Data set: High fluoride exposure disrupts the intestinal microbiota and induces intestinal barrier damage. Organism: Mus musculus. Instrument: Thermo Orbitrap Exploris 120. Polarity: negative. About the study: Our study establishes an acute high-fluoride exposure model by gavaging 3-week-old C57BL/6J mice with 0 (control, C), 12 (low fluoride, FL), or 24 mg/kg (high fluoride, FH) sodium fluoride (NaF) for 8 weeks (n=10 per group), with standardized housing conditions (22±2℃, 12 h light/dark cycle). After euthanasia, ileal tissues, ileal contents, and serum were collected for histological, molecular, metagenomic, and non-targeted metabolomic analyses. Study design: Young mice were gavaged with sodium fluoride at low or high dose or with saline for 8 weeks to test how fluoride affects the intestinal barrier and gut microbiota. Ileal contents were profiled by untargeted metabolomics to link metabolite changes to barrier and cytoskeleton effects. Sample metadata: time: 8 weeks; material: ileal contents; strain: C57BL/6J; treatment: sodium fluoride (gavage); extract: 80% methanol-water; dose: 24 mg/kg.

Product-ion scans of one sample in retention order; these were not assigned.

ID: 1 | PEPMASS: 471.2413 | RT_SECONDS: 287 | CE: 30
427.3232/4
471.2380/100
$$$$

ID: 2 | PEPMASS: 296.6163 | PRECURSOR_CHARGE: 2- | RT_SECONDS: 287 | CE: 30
96.9600/3
296.6161/100
496.2732/3
497.2805/1
$$$$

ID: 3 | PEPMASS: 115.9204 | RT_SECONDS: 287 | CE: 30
99.9256/5
115.9204/100
$$$$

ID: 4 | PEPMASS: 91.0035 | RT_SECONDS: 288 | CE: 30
44.9981/100
$$$$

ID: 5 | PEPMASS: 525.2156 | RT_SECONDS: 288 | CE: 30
78.9589/13
96.9599/40
116.9283/5
152.9954/100
153.9990/5
171.0061/4
437.2664/32
438.2696/19
$$$$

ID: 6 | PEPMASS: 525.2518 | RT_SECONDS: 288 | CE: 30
78.9589/12
96.9599/72
116.9283/9
152.9955/100
153.9989/9
171.0058/4
437.2664/21
438.2698/31
525.2465/19
$$$$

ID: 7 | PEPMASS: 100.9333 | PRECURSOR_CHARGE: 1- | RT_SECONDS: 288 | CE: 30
73.0293/1
100.9333/100
$$$$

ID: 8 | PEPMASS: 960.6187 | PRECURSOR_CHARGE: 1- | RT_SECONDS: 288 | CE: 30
487.3054/4
554.3470/100
555.3513/7
$$$$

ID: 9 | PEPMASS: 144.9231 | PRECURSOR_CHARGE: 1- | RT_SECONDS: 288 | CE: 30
100.9334/100
$$$$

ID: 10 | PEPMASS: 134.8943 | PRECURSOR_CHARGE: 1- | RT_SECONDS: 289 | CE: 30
134.8674/3
134.8943/100
134.9153/1
134.9214/1
$$$$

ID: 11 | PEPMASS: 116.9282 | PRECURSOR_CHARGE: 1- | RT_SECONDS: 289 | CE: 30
73.0295/1
99.9257/1
116.9283/100
$$$$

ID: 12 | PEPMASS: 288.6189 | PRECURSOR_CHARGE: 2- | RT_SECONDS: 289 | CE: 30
79.9571/1
96.9600/3
288.6187/100
480.2771/2
481.2816/1
$$$$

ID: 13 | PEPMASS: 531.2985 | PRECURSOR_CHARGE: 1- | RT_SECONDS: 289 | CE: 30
59.0301/1
59.0342/4
531.2974/100
$$$$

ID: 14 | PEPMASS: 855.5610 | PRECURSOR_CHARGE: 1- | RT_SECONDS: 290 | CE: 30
405.2629/100
406.2667/5
449.2893/7
$$$$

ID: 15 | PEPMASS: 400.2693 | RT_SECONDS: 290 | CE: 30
63.9624/14
79.9572/59
80.9651/32
81.9534/4
96.9600/36
113.0971/6
165.0102/4
175.1494/10
176.1521/12
191.0743/5
207.1388/11
208.1416/10
219.1384/13
220.1415/24
221.1539/7
254.1766/7
258.2299/22
301.2169/4
302.1483/11
302.2202/48
303.2318/8
318.2138/10
319.2278/12
320.2304/100
321.2408/12
330.1386/5
331.1440/20
336.2535/7
$$$$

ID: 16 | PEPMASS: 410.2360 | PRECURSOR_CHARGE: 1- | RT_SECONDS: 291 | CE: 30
79.9572/1
96.9599/4
330.2363/1
410.2377/100
$$$$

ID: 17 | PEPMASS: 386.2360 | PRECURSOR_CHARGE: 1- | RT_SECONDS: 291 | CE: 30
386.1045/1
386.1308/1
386.2354/100
386.3368/1
386.3669/1
$$$$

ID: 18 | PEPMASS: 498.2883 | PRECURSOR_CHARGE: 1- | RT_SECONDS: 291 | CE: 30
498.0944/1
498.2875/100
498.4406/1
498.4785/1
$$$$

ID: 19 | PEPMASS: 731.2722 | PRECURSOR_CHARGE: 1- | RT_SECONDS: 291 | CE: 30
100.9333/12
116.9282/52
126.9490/4
142.9438/12
154.9438/32
158.9386/4
166.9439/3
170.9386/7
182.9388/6
184.9543/4
194.9386/9
198.9334/7
212.9493/14
230.9596/9
238.9283/3
256.9389/39
257.9461/16
258.9542/3
274.9493/100
275.9509/5
698.2396/4
713.2625/20
731.2716/59
$$$$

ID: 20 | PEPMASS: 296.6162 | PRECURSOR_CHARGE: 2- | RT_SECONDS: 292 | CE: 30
96.9598/3
296.6159/100
496.2729/3
497.2787/1
$$$$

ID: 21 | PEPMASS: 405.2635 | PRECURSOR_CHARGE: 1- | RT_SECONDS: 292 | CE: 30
361.2730/1
405.2627/100
$$$$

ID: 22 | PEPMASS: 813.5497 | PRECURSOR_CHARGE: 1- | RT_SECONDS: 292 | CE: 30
405.2629/100
406.2665/18
407.2776/48
$$$$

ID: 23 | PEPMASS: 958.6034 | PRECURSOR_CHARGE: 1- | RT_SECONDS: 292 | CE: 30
552.3312/100
553.3353/8
$$$$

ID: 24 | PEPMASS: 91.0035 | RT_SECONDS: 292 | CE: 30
44.9981/100
$$$$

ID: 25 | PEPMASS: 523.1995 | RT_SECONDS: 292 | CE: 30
78.9589/6
96.9600/9
116.9283/100
152.9955/43
164.0714/3
437.2660/20
442.2956/10
443.2986/19
$$$$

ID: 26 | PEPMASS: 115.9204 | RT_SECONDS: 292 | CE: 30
73.0293/1
99.9256/6
115.9204/100
$$$$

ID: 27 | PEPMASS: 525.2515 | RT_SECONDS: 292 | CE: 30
78.9589/13
96.9599/41
116.9283/7
152.9955/100
153.9990/8
171.0060/4
437.2664/20
438.2698/28
525.2488/21
$$$$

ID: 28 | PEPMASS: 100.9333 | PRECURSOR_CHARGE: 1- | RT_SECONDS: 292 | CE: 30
73.0294/1
100.9333/100
$$$$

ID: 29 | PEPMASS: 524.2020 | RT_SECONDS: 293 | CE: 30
78.9589/12
116.9283/9
117.9284/4
152.9954/100
171.0060/4
437.2661/54
$$$$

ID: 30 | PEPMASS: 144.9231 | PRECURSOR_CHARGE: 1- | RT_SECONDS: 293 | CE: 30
100.9334/100
$$$$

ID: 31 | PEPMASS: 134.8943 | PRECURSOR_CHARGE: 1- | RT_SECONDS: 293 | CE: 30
134.8656/5
134.8943/100
134.9154/1
134.9214/1
$$$$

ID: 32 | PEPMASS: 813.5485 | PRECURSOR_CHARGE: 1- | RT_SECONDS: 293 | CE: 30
407.2776/100
408.2812/15
409.2847/4
$$$$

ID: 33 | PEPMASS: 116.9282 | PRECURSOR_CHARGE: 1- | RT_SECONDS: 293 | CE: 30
73.0295/1
99.9255/1
116.9282/100
$$$$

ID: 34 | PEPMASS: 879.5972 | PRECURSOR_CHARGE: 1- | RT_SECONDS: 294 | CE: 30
471.2397/25
471.3097/100
472.3147/8
$$$$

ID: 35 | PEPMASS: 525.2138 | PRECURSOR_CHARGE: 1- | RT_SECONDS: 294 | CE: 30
78.9590/14
96.9600/15
116.9283/56
152.9955/100
153.9991/6
171.0062/4
437.2664/31
438.2699/21
$$$$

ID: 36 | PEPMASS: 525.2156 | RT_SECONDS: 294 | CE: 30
78.9589/14
96.9599/15
116.9283/81
152.9955/100
153.9992/6
171.0060/4
437.2665/31
438.2696/20
$$$$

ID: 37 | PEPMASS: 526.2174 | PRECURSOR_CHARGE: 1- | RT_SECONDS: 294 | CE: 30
78.9589/10
96.9599/20
116.9283/100
117.9284/34
152.9956/73
153.9989/11
155.0002/5
437.2674/4
438.2696/22
439.2725/10
490.2020/10
$$$$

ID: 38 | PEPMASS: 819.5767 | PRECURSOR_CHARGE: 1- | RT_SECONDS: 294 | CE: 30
407.2792/38
408.2824/90
409.2848/100
410.2881/58
411.2921/13
$$$$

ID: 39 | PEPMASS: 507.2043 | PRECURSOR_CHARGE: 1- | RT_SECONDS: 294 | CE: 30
100.9334/18
101.9337/6
116.9283/24
117.9285/9
446.2062/5
471.1833/6
472.1855/29
489.1937/21
490.1964/100
491.2012/3
507.2041/66
$$$$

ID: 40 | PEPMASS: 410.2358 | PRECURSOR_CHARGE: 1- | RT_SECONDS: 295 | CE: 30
79.9573/1
96.9600/4
330.2351/1
410.2343/100
$$$$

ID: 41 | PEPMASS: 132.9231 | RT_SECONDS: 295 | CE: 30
100.9334/23
115.9204/100
116.9205/4
132.9232/43
$$$$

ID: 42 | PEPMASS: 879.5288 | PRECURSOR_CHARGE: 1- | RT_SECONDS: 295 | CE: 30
471.2404/100
471.3103/79
472.2434/4
$$$$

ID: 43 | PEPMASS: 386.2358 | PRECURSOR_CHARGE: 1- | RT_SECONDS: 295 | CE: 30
386.1040/1
386.1309/1
386.2353/100
386.3374/1
386.3659/1
$$$$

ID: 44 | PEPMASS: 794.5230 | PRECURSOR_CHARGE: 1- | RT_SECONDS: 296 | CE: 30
386.2359/100
387.2384/3
$$$$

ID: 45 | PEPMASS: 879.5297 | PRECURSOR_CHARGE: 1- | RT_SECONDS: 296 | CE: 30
407.2788/3
471.2403/100
471.3118/75
472.2438/71
472.3158/41
473.2421/6
$$$$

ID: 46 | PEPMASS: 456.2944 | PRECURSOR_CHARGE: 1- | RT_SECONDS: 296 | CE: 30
96.9598/6
408.2826/21
409.2855/28
410.2880/100
456.2903/5
$$$$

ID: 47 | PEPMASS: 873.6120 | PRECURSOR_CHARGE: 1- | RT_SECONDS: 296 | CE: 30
465.3170/100
466.3209/6
$$$$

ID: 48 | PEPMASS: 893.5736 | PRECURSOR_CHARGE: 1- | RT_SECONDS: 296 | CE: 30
407.2790/4
485.2884/100
486.2919/7
$$$$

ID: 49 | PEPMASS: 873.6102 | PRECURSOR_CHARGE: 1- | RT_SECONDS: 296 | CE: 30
465.3172/100
466.3211/6
$$$$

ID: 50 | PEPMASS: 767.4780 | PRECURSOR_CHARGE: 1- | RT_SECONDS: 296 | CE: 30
359.1884/100
360.1904/5
$$$$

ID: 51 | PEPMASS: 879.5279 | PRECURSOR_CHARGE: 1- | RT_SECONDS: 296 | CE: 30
471.2408/100
471.3125/35
472.2444/71
472.3163/18
473.2421/5
$$$$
